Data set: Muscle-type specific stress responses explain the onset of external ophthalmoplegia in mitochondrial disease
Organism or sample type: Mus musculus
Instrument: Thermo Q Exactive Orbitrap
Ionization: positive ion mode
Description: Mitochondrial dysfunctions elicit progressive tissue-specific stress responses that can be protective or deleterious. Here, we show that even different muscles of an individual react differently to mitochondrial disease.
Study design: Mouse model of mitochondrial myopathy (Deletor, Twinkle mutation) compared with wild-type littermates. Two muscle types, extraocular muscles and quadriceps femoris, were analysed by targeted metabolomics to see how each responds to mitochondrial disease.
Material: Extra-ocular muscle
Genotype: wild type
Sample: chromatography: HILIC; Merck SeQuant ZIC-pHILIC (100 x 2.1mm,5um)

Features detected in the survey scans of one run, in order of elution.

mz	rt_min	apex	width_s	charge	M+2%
168.045	10.16	3.4e5	12	-	-
332.075	10.16	3.0e5	10	-	-
270.112	10.16	2.8e5	13	-	-
173.092	10.16	1.9e5	12	-	-
378.275	10.16	1.7e5	12	-	-
205.004	10.16	1.7e5	8	-	-
150.022	10.16	1.5e5	13	-	-
155.010	10.16	1.4e5	9	-	-
261.119	10.16	1.3e5	8	-	-
228.054	10.16	1.1e5	5	-	-
431.141	10.18	2.0e6	14	1	-
199.037	10.18	1.1e6	9	-	-
246.097	10.18	9.1e5	13	1	-
167.041	10.18	6.3e5	8	-	-
136.062	10.18	4.5e5	16	-	-
204.123	10.18	4.4e5	11	-	-
173.173	10.18	3.2e5	22	-	-
229.118	10.18	2.7e5	22	-	-
63.787	10.18	2.4e5	12	-	-
186.076	10.18	2.3e5	16	-	-
218.042	10.18	2.0e5	8	-	-
428.037	10.18	1.8e5	12	-	-
86.084	10.18	1.5e5	8	-	-
193.134	10.18	1.2e5	30	-	-
158.981	10.18	1.1e5	13	-	-
119.082	10.18	9.6e4	32	-	-
131.082	10.20	1.8e6	14	1	-
201.016	10.20	1.5e6	11	1	-
348.070	10.20	3.8e5	12	-	-
259.092	10.20	1.7e5	11	-	-
288.138	10.20	1.6e5	12	-	-
120.090	10.20	1.5e5	29	-	-
167.106	10.20	1.3e5	14	-	-
79.006	10.20	1.2e5	15	-	-
254.139	10.20	1.0e5	13	-	-
228.086	10.20	1.0e5	11	-	-
272.134	10.22	2.2e5	23	-	-
178.107	10.22	2.2e5	19	-	-
216.134	10.22	2.1e5	14	-	-
158.118	10.22	1.1e5	35	-	-
193.082	10.24	4.3e5	11	-	-
71.037	10.24	2.9e5	19	-	-
338.253	10.24	2.4e5	14	-	-
118.082	10.24	1.7e5	29	-	-
151.054	10.26	4.9e5	12	-	-
186.062	10.26	3.9e5	9	-	-
210.062	10.26	3.7e5	12	-	-
239.065	10.26	3.3e5	8	-	-
134.027	10.26	1.5e5	13	-	-
163.082	10.26	1.4e5	14	-	-
103.050	10.26	1.3e5	7	-	-
212.118	10.26	1.2e5	30	-	-
56.013	10.26	1.1e5	8	-	-
371.315	10.26	9.9e4	11	-	-
349.117	10.28	6.5e5	21	-	-
251.125	10.28	1.5e5	9	-	-
117.102	10.28	1.3e5	37	-	-
241.062	10.28	1.2e5	12	-	-
656.068	10.28	1.0e5	27	-	-
246.108	10.30	6.1e5	14	-	-
544.084	10.30	5.9e5	12	1	-
329.005	10.30	2.9e5	48	-	-
197.103	10.32	3.5e5	14	-	-
141.999	10.32	3.5e5	40	-	-
294.118	10.32	2.1e5	14	-	-
190.082	10.32	1.5e5	6	-	-
409.181	10.32	1.0e5	7	-	-
276.108	10.32	1.0e5	12	-	-
183.086	10.34	1.5e6	19	-	-
200.113	10.34	3.7e5	18	-	-
175.071	10.34	3.0e5	12	-	-
276.119	10.34	2.5e5	18	-	-
100.039	10.34	2.3e5	14	-	-
172.116	10.34	1.8e5	40	-	-
203.139	10.34	1.5e5	15	-	-
71.060	10.34	1.3e5	14	-	-
118.082	10.34	1.3e5	12	-	-
159.051	10.36	8.1e5	15	-	-
118.063	10.36	1.4e5	12	-	-
76.039	10.38	5.2e5	12	-	-
176.078	10.38	4.6e5	14	-	-
133.061	10.38	2.6e5	13	-	-
351.158	10.38	1.7e5	11	-	-
389.104	10.38	1.4e5	15	-	-
229.081	10.38	1.1e5	16	-	-
219.086	10.38	9.5e4	8	-	-
176.128	10.40	2.2e6	12	1	9
292.103	10.40	7.7e5	13	1	-
287.044	10.40	6.7e5	41	-	-
204.098	10.40	5.4e5	15	-	-
290.135	10.40	3.9e5	11	-	-
129.055	10.40	2.0e5	15	-	-
147.065	10.40	1.8e5	19	-	-
147.022	10.40	1.7e5	9	-	-
192.160	10.40	1.6e5	7	-	-
310.113	10.42	2.0e6	12	1	2
274.092	10.42	1.4e6	13	1	-
165.076	10.42	4.5e5	15	-	-
419.551	10.42	3.2e5	23	-	-
296.091	10.42	2.9e5	9	-	-
